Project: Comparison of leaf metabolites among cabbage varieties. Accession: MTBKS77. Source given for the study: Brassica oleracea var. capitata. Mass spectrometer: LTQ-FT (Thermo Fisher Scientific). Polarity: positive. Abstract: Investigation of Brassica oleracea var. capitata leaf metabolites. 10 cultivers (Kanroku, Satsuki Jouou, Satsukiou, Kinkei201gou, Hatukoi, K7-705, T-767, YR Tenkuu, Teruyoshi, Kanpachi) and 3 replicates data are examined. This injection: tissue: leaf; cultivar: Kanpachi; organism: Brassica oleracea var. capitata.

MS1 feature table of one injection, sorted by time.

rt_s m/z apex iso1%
2493 382.029 2.5e4 -
2495 266.232 3.7e4 -
2497 308.000 2.5e4 -
2498 683.464 1.8e4 -
2498 341.250 1.2e4 -
2498 555.175 1.2e4 -
2498 1139.581 8.4e3 -
2498 1125.608 8.0e3 -
2500 741.469 8.7e3 -
2502 381.035 3.8e4 -
2502 540.622 1.0e4 -
2504 382.029 2.9e4 -
2504 380.037 2.0e4 -
2504 833.500 1.1e4 -
2504 1119.767 8.6e3 -
2504 727.328 6.6e3 -
2505 253.086 1.9e4 -
2505 339.337 1.1e4 -
2505 811.901 1.1e4 -
2505 726.391 1.0e4 -
2505 223.491 9.4e3 -
2505 810.454 7.9e3 -
2507 707.432 1.1e4 -
2507 379.044 9.8e3 -
2509 850.544 2.0e4 -
2509 933.634 1.1e4 -
2509 340.348 9.5e3 -
2509 1102.776 7.1e3 -
2509 469.339 6.9e3 -
2509 496.354 6.1e3 -
2510 1118.764 1.0e4 -
2512 1124.722 1.5e4 -
2512 715.454 1.3e4 -
2512 376.021 1.0e4 -
2512 810.955 6.6e3 -
2514 1101.766 1.1e4 -
2516 551.853 2.6e4 -
2516 235.165 6.7e3 -
2518 618.376 1.1e4 -
2518 779.561 7.1e3 -
2519 779.527 1.2e4 -
2519 552.354 6.9e3 -
2521 308.000 2.7e4 -
2521 493.117 1.5e4 -
2521 601.350 1.3e4 -
2521 378.018 8.9e3 -
2521 726.343 7.3e3 -
2521 810.841 6.4e3 -
2523 382.029 3.0e4 -
2523 266.227 8.2e3 -
2523 541.613 6.5e3 -
2525 381.035 4.5e4 -
2525 739.455 1.0e4 -
2526 249.206 1.7e4 -
2526 1118.764 1.3e4 -
2526 379.046 7.4e3 -
2528 541.281 4.0e4 -
2528 266.232 3.5e4 -
2528 1218.776 8.1e3 -
2530 327.271 2.0e4 -
2530 540.604 1.4e4 -
2530 339.337 1.2e4 -
2530 723.460 1.1e4 -
2530 1125.608 1.1e4 -
2530 540.927 1.0e4 -
2532 545.944 1.3e4 -
2532 341.250 1.2e4 -
2532 223.488 1.0e4 -
2533 583.414 1.9e4 49
2533 1101.618 1.8e4 -
2535 810.341 7.9e3 -
2535 778.573 6.9e3 -
2539 1119.767 9.5e3 -
2539 382.038 7.7e3 -
2539 727.330 7.5e3 -
2541 480.308 2.9e4 -
2541 338.345 1.6e4 -
2541 235.165 8.7e3 -
2541 378.018 7.2e3 -
2544 327.271 2.0e4 -
2544 253.086 1.7e4 -
2544 376.021 1.0e4 -
2544 235.185 9.6e3 -
2544 389.111 9.2e3 -
2544 810.957 7.0e3 -
2546 541.281 3.0e4 -
2546 382.029 2.2e4 -
2546 380.039 2.0e4 -
2546 552.355 1.2e4 -
2546 723.460 1.0e4 -
2546 469.339 7.0e3 -
2546 717.434 5.3e3 -
2548 345.281 1.7e4 -
2548 714.442 1.7e4 -
2550 1104.705 9.1e3 -
2550 1139.572 7.2e3 85
2550 810.844 6.4e3 -
2550 541.290 6.3e3 -
2551 463.130 2.3e4 -
2551 377.046 1.1e4 -
2551 378.018 8.4e3 -
2553 339.345 4.0e4 14
2553 739.454 1.5e4 -
2555 389.111 9.9e3 -
2557 1118.793 9.6e3 -
2557 726.391 8.1e3 -
2557 381.040 6.4e3 -
2559 253.086 1.6e4 -
2559 684.468 8.0e3 -
2559 611.262 8.0e3 -
2560 733.465 1.9e4 -
2560 726.377 1.4e4 -
2560 378.018 1.0e4 -
2560 779.562 7.0e3 -
2562 376.060 5.1e3 -
2564 383.367 1.7e4 -
2564 540.602 1.2e4 74
2564 1139.697 9.2e3 -
2566 610.305 1.3e4 -
2566 727.328 8.5e3 -
2568 1123.717 2.5e4 -
2568 810.453 1.2e4 -
2568 610.212 9.5e3 -
2568 669.449 8.0e3 -
2569 541.615 1.4e4 -
2569 379.044 1.2e4 -
2569 1118.764 1.0e4 77
2569 235.165 7.7e3 -
2571 380.038 2.0e4 -
2571 833.475 8.4e3 -
2571 1104.708 8.3e3 -
2573 710.475 9.3e3 -
2573 1102.770 8.8e3 -
2575 551.329 9.5e3 -
2575 727.346 7.7e3 -
2575 382.020 5.0e3 -
2577 1119.657 9.2e3 -
2579 1121.731 1.7e4 -
2579 223.486 1.2e4 -
2580 308.000 2.7e4 -
2580 694.452 1.7e4 -
2580 359.752 1.5e4 -
2580 726.377 9.2e3 -
2580 381.026 9.2e3 -
2580 782.530 6.2e3 -
2582 551.351 3.3e4 -
2582 339.345 2.6e4 -
2584 309.997 2.4e4 -
2584 522.355 2.4e4 -
2584 707.432 9.7e3 -
2586 327.271 1.9e4 -
2586 1495.819 1.8e4 -
2586 811.903 1.4e4 -
2586 540.593 1.2e4 -
2586 235.185 1.0e4 -
2586 541.613 7.3e3 -
2588 565.349 1.3e4 -
2590 612.207 1.5e4 -
2592 308.000 2.3e4 -
2592 380.040 1.6e4 -
2592 376.051 7.0e3 -
2594 932.609 1.4e4 -
2594 725.476 1.1e4 -
2594 1102.618 9.9e3 -
2594 726.390 6.2e3 -
2594 810.956 5.5e3 -
2596 622.273 1.3e4 -
2598 556.173 1.4e4 -
2598 1218.776 1.4e4 -
2598 376.021 1.1e4 -
2600 266.232 2.8e4 -
2600 695.465 1.9e4 -
2602 610.296 1.6e4 -
2603 621.271 4.1e4 45
2603 693.449 3.3e4 -
2603 541.281 3.2e4 -
2603 1104.706 1.0e4 -
2605 551.351 2.8e4 -
2605 683.464 1.5e4 -
2605 1101.768 1.1e4 77
2605 811.876 8.2e3 -
2605 1139.574 8.1e3 -
2607 933.635 4.0e4 -
2607 739.453 1.3e4 -
2607 1125.606 1.3e4 -
2607 753.517 5.7e3 -
2609 345.282 1.3e4 -
2609 725.495 1.2e4 -
2609 916.608 1.1e4 -
2609 810.939 1.1e4 -
2609 1219.777 1.0e4 -
2611 591.498 4.2e4 -
2611 376.022 1.3e4 -
2611 378.019 1.2e4 -
2611 610.306 1.1e4 -
2611 851.548 8.2e3 -
2611 810.955 6.9e3 -
2613 308.000 2.9e4 -
2613 378.048 1.0e4 -
2613 741.472 8.8e3 -
